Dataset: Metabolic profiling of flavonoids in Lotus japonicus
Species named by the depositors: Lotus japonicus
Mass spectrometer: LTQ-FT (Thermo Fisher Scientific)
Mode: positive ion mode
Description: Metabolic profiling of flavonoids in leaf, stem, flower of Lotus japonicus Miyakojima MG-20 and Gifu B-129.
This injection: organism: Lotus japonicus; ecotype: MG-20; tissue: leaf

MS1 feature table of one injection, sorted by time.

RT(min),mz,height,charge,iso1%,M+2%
39.79,848.2962,2.0e4,1,47,12
39.79,853.2520,9.3e3,1,36,-
39.80,309.9975,1.9e4,-,-,-
39.82,405.2081,8.6e3,-,-,-
39.82,475.1572,7.6e3,-,-,-
39.87,728.3095,1.5e4,1,32,-
39.89,723.3541,9.1e3,1,42,-
39.91,897.2804,8.2e3,1,47,-
39.91,1094.3698,6.3e3,1,41,-
39.93,756.3642,6.3e3,-,-,-
39.96,1019.2926,1.2e4,1,57,-
39.96,498.6562,7.0e3,2,60,-
39.98,999.3183,1.1e4,1,30,-
39.98,521.1651,8.8e3,-,-,-
39.98,772.7898,7.1e3,-,-,-
40.01,705.1996,2.0e4,1,31,-
40.01,308.0004,1.8e4,-,-,-
40.03,1009.5165,2.6e4,2,111,-
40.03,311.9944,6.4e3,-,-,-
40.05,388.1548,8.7e3,-,-,-
40.06,235.1803,2.4e4,1,18,-
40.06,773.1245,1.2e4,-,-,-
40.06,662.5353,8.9e3,-,-,-
40.08,1020.5075,6.9e3,1,71,-
40.11,655.2206,9.1e3,1,43,-
40.11,405.2077,8.9e3,-,-,-
40.13,249.2058,2.1e4,-,-,-
40.13,650.2650,1.9e4,-,-,-
40.13,848.2964,1.8e4,1,52,15
40.13,761.2257,1.1e4,1,32,-
40.15,853.2521,9.0e3,1,47,-
40.15,379.0383,6.8e3,-,-,-
40.16,756.2704,1.8e4,1,37,-
40.16,667.2970,1.7e4,1,37,-
40.16,304.6405,9.5e3,-,-,-
40.16,772.9570,7.7e3,-,-,-
40.18,997.2763,8.3e3,1,56,-
40.20,787.2073,1.0e4,1,37,-
40.20,768.2913,6.4e3,-,-,-
40.21,687.5683,8.6e3,-,-,-
40.23,405.4587,6.5e3,-,-,-
40.23,825.0803,6.5e3,-,-,-
40.25,817.2179,1.3e4,1,38,-
40.25,563.1756,8.2e3,-,-,-
40.26,824.6797,8.4e3,-,-,-
40.26,977.4379,8.2e3,-,-,-
40.26,977.5014,7.6e3,-,-,-
40.28,308.0005,2.1e4,-,-,-
40.28,977.5627,1.0e4,-,-,-
40.28,1117.2853,6.7e3,-,-,-
40.28,1043.0013,6.1e3,-,-,-
40.30,1042.3991,7.6e3,-,-,-
40.30,687.4010,7.4e3,3,128,-
40.32,1042.4673,6.6e3,-,-,-
40.33,815.2022,1.2e4,1,42,-
40.33,824.8803,1.0e4,-,-,-
40.33,1202.7686,6.7e3,-,-,-
40.33,977.6253,6.5e3,-,-,-
40.35,1116.8562,8.7e3,-,-,-
40.35,919.8833,6.3e3,-,-,-
40.37,1042.5321,8.9e3,-,-,-
40.37,920.1771,7.5e3,-,-,-
40.37,1116.9280,7.3e3,-,-,-
40.37,1259.3645,7.3e3,1,71,-
40.37,1202.9977,6.4e3,-,-,-
40.38,235.1803,2.4e4,-,-,-
40.38,249.2058,2.1e4,-,-,-
40.38,668.2293,1.8e4,1,31,-
40.38,611.1967,8.8e3,-,-,-
40.38,311.9945,7.9e3,-,-,-
40.40,308.0004,2.0e4,1,12,20
40.40,1116.9985,1.3e4,-,-,-
40.40,633.1785,1.2e4,1,27,-
40.40,920.0008,6.7e3,-,-,-
40.40,1117.3586,6.3e3,1,49,-
40.40,1202.9210,6.3e3,-,-,-
40.42,1117.0706,1.6e4,-,-,-
40.42,977.6890,8.7e3,-,-,-
40.42,1116.7861,6.2e3,-,-,-
40.45,1117.1417,1.3e4,-,-,-
40.47,371.1311,2.2e4,1,17,-
40.47,977.3741,6.1e3,-,-,-
40.50,703.2777,6.1e3,-,-,-
40.52,977.7517,8.9e3,-,-,-
40.52,665.1704,7.7e3,-,-,-
40.54,1023.3325,1.3e4,1,46,-
40.54,667.2967,7.2e3,-,-,-
40.55,650.2651,7.8e3,1,49,-
40.57,309.9975,2.1e4,-,-,-
40.57,1116.7125,7.5e3,-,-,-
40.61,1042.7331,7.6e3,-,-,-
40.67,561.8310,6.2e3,-,-,-
40.69,1281.3462,7.6e3,1,56,-
40.71,1371.4895,7.8e3,1,63,-
40.71,1276.3901,6.2e3,1,82,-
40.71,311.9945,6.2e3,-,-,-
40.72,304.6417,8.9e3,-,-,-
40.76,1111.3485,9.0e3,1,44,-
40.78,526.2181,7.5e3,-,-,-
40.79,665.2813,2.3e4,1,33,-
40.79,808.2646,6.2e3,1,74,-
40.81,235.1803,2.5e4,-,-,-
40.81,308.0003,1.7e4,-,-,-
40.81,681.2764,6.3e3,-,-,-
40.82,959.5196,1.0e4,1,44,-
40.82,684.2491,9.6e3,1,47,-
40.82,813.2201,6.9e3,-,-,-
40.84,1339.6146,1.2e4,1,72,28
40.84,715.3375,9.8e3,1,28,-
40.84,486.2457,7.5e3,-,-,-
40.86,817.9878,6.7e3,-,-,-
40.89,308.0004,1.7e4,-,-,-
40.89,486.2466,1.0e4,-,-,-
40.92,1267.6295,1.4e4,-,-,-
40.94,235.1803,2.5e4,1,17,-
40.94,249.2058,2.3e4,-,-,-
40.94,311.9945,6.8e3,-,-,-
40.97,809.1893,1.1e4,1,49,-
40.97,1268.6333,8.8e3,1,49,-
41.02,308.0005,1.9e4,-,-,-
41.02,945.5037,1.2e4,-,-,-
41.04,1325.5986,1.7e4,1,66,22
41.04,760.3229,1.2e4,1,42,-
41.04,725.2858,8.3e3,-,-,-
41.04,765.2785,6.5e3,-,-,-
41.08,946.5078,6.1e3,-,-,-
41.11,665.2814,1.5e4,1,35,79
41.13,689.2788,1.7e4,1,35,-
41.14,333.6490,8.0e3,2,26,-
41.16,405.2077,8.7e3,-,-,-
41.16,311.9946,6.8e3,-,-,-
41.19,686.2648,1.2e4,1,27,-
41.21,691.2205,8.2e3,1,48,-
41.28,481.2041,1.9e4,1,30,-
41.30,249.2058,2.2e4,1,15,-
41.31,519.1967,7.3e3,1,45,-
41.33,309.9975,1.9e4,-,-,-
41.33,271.1850,6.4e3,-,-,-
41.35,501.1964,2.2e4,1,23,-
41.35,519.1978,1.1e4,1,29,-
41.35,581.1201,1.0e4,-,-,-
41.35,557.1539,7.3e3,-,-,-
41.35,268.1170,7.0e3,-,-,-
41.35,1069.5132,6.3e3,1,77,-
41.36,573.1264,1.1e4,1,18,-
41.36,583.1173,7.0e3,-,-,-
41.36,563.1709,6.4e3,-,-,-
41.43,785.1917,6.6e3,-,-,-
41.50,730.2546,6.8e3,-,-,-
41.54,308.0004,2.1e4,-,-,-
41.54,309.9974,2.1e4,1,17,29
41.54,914.9618,6.5e3,-,-,-
41.55,707.9876,7.5e3,-,-,-
41.57,665.2813,7.2e3,1,39,99
41.58,689.2788,1.3e4,1,34,-
41.58,830.0957,1.2e4,-,-,-
41.58,1106.7917,1.1e4,-,-,-
41.58,830.3462,1.0e4,-,-,-
41.58,905.7413,9.2e3,-,-,-
41.58,825.8174,7.6e3,-,-,-
41.58,1106.3479,7.2e3,-,-,-
41.58,1244.5147,7.2e3,-,-,-
41.58,825.9846,6.6e3,-,-,-
41.60,1244.6397,9.2e3,-,-,-
41.60,311.9947,7.2e3,-,-,-
41.60,405.4584,6.8e3,-,-,-
41.62,249.2058,2.0e4,-,-,-
41.62,905.5584,1.9e4,-,-,-
41.62,829.9283,7.3e3,-,-,-
41.62,379.0383,7.2e3,-,-,-
41.62,1106.2338,6.7e3,3,161,-
41.64,905.4676,1.4e4,-,-,-
41.64,905.3761,1.3e4,-,-,-
41.64,1245.0143,9.8e3,-,-,-
41.64,995.8130,8.6e3,-,-,-
41.64,304.6419,7.3e3,2,45,-
41.65,309.9975,1.9e4,-,-,-
41.65,825.4824,8.8e3,-,-,-
41.65,1106.6810,8.7e3,-,-,-
41.65,707.5576,7.9e3,-,-,-
41.65,825.3158,7.1e3,3,152,-
41.67,905.6497,1.0e4,-,-,-
41.67,707.7008,8.5e3,-,-,-
41.67,829.8453,6.4e3,3,199,-
41.69,830.2629,8.1e3,-,-,-
41.69,996.2145,7.0e3,-,-,-
41.69,963.3897,6.2e3,-,-,-
41.70,905.2856,1.0e4,-,-,-
41.70,996.0139,1.0e4,-,-,-
41.70,830.0123,9.9e3,-,-,-
41.72,707.8443,1.1e4,-,-,-
41.72,905.1936,9.0e3,-,-,-
41.72,1019.3378,8.5e3,1,41,-
41.72,1244.7650,8.0e3,-,-,-
41.72,996.1129,7.9e3,-,-,-
41.75,308.0004,1.7e4,-,-,-
41.75,903.2177,6.7e3,-,-,-
41.77,1106.4575,9.5e3,-,-,-
41.79,766.3204,6.5e3,-,-,-
41.81,797.3902,7.6e3,-,-,-
